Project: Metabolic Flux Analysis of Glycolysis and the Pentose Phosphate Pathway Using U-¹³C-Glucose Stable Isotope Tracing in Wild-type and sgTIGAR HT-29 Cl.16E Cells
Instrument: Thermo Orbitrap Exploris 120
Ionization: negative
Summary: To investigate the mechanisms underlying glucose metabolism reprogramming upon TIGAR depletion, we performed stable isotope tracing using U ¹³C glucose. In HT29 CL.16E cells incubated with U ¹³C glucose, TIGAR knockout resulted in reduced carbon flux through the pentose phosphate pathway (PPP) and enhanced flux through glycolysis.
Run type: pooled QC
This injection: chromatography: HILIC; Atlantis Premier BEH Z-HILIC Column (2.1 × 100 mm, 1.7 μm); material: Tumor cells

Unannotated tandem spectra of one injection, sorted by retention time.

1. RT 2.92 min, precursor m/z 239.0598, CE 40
59.014 113
74.991 56
91.022 38
93.002 42
149.010 39
201.072 258
202.079 999
203.087 805
206.997 41
223.028 707

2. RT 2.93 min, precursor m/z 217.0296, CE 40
59.014 999
174.993 310
201.072 74
202.079 306
203.087 268

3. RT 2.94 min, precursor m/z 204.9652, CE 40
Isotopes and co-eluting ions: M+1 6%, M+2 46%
59.014 37
100.954 141
115.020 32
201.071 261
201.986 34
202.079 999
203.087 785

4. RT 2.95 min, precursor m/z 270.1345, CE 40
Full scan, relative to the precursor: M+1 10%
138.069 42
201.072 241
202.079 999
203.087 803
270.137 41

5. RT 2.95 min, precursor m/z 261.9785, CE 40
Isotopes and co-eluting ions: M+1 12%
99.926 169
105.098 40
125.941 47
143.952 43
171.947 88
201.072 196
202.079 999
203.087 766
226.127 43

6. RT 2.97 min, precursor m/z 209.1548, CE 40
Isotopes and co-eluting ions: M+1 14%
121.030 140
200.128 41
201.071 313
202.079 999
203.087 815
209.155 317

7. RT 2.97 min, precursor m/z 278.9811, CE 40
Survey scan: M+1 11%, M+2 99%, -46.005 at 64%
50.944 35
100.934 118
116.928 47
184.955 37
192.989 40
201.072 214
202.079 999
203.087 672

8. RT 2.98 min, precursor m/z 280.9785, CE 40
116.973 80
201.070 152
202.079 999
203.087 835
217.110 52

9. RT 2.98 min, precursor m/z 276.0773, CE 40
100.098 36
114.025 111
186.046 102
201.072 252
202.079 999
203.087 888
243.016 43
276.078 88

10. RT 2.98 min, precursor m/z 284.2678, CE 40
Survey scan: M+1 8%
59.014 90
61.989 48
201.072 304
202.028 60
202.079 999
203.087 751
284.268 286

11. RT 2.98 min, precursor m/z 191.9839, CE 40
59.014 999
71.897 305
100.073 337
143.992 376

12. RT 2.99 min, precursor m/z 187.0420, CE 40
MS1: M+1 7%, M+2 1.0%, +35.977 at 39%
71.014 32
115.021 802
187.042 999

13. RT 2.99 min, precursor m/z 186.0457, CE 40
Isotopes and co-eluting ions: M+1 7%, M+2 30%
74.073 60
114.024 858
154.033 63
186.045 999

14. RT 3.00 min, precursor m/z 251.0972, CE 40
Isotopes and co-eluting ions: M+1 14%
84.991 246
101.031 40
201.071 275
202.079 999
203.087 766

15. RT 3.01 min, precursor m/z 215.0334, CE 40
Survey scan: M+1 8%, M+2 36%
61.988 731
89.025 46
197.861 32
201.071 268
202.079 999
203.087 792

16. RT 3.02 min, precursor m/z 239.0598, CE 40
59.014 157
61.989 37
72.899 37
74.991 71
91.022 99
149.076 33
201.071 249
202.079 999
203.087 778
223.029 882

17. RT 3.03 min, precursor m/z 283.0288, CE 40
59.014 333
78.959 42
198.853 33
201.025 182
201.072 228
202.079 999
203.087 704

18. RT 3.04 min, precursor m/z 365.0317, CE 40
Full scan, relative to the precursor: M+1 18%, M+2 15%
57.928 35
59.014 220
118.970 68
201.027 246
201.072 253
202.079 999
203.087 790
226.170 36
236.782 33

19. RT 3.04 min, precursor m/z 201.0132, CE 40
59.014 999
61.988 69
89.024 32
157.036 50

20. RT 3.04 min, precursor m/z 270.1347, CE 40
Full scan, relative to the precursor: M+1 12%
97.055 31
133.893 37
201.026 40
201.071 257
202.079 999
203.086 819
270.136 72

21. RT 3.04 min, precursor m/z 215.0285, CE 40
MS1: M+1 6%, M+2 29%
61.988 581
201.071 308
202.079 999
203.087 821
215.025 40

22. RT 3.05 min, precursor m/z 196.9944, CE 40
53.995 145
154.948 193
178.984 999
196.995 258

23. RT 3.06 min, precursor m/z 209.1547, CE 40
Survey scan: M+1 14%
73.085 31
121.030 159
142.994 30
183.862 36
201.071 243
202.079 999
203.087 830
209.155 424

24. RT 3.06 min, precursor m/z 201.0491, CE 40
59.014 999
61.988 368
157.036 41

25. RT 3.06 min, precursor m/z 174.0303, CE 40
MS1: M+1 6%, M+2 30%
57.901 58
61.988 751
68.924 72
73.004 54
81.928 57
89.025 72
116.072 999
155.947 122
174.030 131

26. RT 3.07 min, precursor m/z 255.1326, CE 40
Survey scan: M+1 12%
116.072 999
201.072 61
202.079 208
203.087 193
255.133 95

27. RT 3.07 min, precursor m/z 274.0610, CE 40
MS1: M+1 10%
59.014 49
116.072 604
201.072 209
202.079 999
202.978 40
203.086 755
230.037 38
274.061 274

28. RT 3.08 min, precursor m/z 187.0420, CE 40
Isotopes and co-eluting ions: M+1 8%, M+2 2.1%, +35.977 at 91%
90.126 50
115.021 719
125.061 63
187.042 999

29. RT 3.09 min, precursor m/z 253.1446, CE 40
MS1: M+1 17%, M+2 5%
78.959 113
171.007 117
175.112 33
201.071 378
202.079 999
203.087 795
209.155 329
226.049 110

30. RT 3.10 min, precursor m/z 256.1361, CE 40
116.072 389
117.076 296
201.071 302
202.079 999
203.087 818
256.135 59

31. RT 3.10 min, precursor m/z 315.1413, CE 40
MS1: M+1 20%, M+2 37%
116.072 429
174.110 32
201.071 282
202.079 999
203.087 773
315.141 264

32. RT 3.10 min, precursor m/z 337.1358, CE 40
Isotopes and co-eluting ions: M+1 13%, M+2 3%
116.072 393
201.072 264
202.079 999
203.087 774
255.132 101

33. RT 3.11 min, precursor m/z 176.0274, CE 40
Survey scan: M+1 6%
54.671 149
56.829 147
62.570 136
116.072 999
176.026 148

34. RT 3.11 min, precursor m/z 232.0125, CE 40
59.014 37
201.071 264
202.079 999
203.087 803

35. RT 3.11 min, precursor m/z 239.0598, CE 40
59.014 86
61.989 101
74.991 83
91.022 54
116.929 51
194.907 35
195.138 35
201.071 290
202.079 999
203.087 970
223.029 769

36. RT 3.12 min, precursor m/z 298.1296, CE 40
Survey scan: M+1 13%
201.071 283
202.079 999
202.979 44
203.051 34
203.087 848
298.132 72

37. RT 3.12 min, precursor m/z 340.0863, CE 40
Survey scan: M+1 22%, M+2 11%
59.014 39
116.072 264
201.024 45
201.072 237
202.079 999
203.087 761
258.083 255

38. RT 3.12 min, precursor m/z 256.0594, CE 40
116.072 284
117.075 213
201.072 351
202.079 999
203.087 750

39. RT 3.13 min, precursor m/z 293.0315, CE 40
96.961 71
201.072 247
202.079 999
203.087 803
220.147 92
221.154 186
236.105 143
251.021 61

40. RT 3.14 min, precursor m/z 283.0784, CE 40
59.014 158
61.989 83
201.026 116
201.071 286
202.079 999
203.087 822

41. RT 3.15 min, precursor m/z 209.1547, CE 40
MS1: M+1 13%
121.030 130
124.008 101
201.072 213
202.079 999
203.086 747
209.155 298

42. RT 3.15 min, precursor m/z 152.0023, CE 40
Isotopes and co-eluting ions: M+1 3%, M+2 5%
59.462 231
70.569 226
79.624 279
79.958 820
106.981 680
152.003 999

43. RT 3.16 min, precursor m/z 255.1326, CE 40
116.072 575
154.948 30
201.072 248
202.079 999
202.103 58
203.087 905
255.136 38

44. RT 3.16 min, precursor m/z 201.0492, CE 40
59.014 999
61.988 290
157.036 44

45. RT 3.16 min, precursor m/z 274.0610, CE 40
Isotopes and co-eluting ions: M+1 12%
116.072 81
201.071 225
202.079 999
203.087 778
274.062 39

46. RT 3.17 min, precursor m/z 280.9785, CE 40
116.973 93
201.071 221
202.079 999
203.087 790

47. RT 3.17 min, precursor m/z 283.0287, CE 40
59.014 125
61.989 45
78.959 30
118.970 41
201.026 90
201.072 303
202.079 999
203.087 870

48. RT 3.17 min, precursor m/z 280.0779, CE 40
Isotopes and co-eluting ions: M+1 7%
116.072 117
201.072 315
202.079 999
202.103 50
203.087 920

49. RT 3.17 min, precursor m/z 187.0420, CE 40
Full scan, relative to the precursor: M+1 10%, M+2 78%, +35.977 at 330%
50.997 217
63.948 167
115.021 999
187.041 853

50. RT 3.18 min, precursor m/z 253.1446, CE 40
78.959 32
201.072 225
202.079 999
202.103 48
203.087 909
209.155 112
226.049 32

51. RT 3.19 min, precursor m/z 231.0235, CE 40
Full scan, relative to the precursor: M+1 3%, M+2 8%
61.988 203
146.046 122
201.071 294
202.079 999
203.087 904

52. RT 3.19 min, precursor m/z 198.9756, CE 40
61.989 999
64.982 258
65.044 226
116.072 468
117.075 927

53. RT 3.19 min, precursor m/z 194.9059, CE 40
61.989 100
84.991 50
114.056 999
140.075 51
177.896 204

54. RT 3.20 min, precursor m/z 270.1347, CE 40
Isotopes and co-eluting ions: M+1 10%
201.072 263
202.079 999
203.087 899

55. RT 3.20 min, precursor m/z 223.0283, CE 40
74.991 49
201.072 275
202.079 999
203.087 748

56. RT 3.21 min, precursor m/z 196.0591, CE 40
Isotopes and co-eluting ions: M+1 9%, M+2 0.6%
59.014 53
114.056 999

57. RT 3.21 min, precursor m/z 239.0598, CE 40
59.014 60
61.989 33
74.991 55
91.022 55
201.072 288
202.079 999
203.087 842
223.029 672

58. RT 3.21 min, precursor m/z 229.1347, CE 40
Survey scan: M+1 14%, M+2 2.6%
57.911 35
91.055 185
201.071 364
202.079 999
203.087 819

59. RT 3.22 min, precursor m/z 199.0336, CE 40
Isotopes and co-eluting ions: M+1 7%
61.988 999

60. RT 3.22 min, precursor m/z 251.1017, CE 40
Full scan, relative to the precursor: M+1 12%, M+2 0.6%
84.991 67
114.056 999
201.071 83
202.079 283
203.087 238
251.102 71

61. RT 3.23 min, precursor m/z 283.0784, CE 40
59.014 149
61.988 64
201.026 133
201.072 220
202.079 999
203.087 827

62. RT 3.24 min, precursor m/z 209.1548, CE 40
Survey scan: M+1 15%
79.958 52
92.865 31
120.021 45
121.030 195
124.007 167
201.072 322
202.079 999
203.087 713
209.155 422

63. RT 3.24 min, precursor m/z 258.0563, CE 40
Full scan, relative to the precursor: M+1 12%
58.892 40
59.014 40
93.046 33
114.056 262
132.036 34
201.072 219
202.079 999
203.087 736
216.056 36
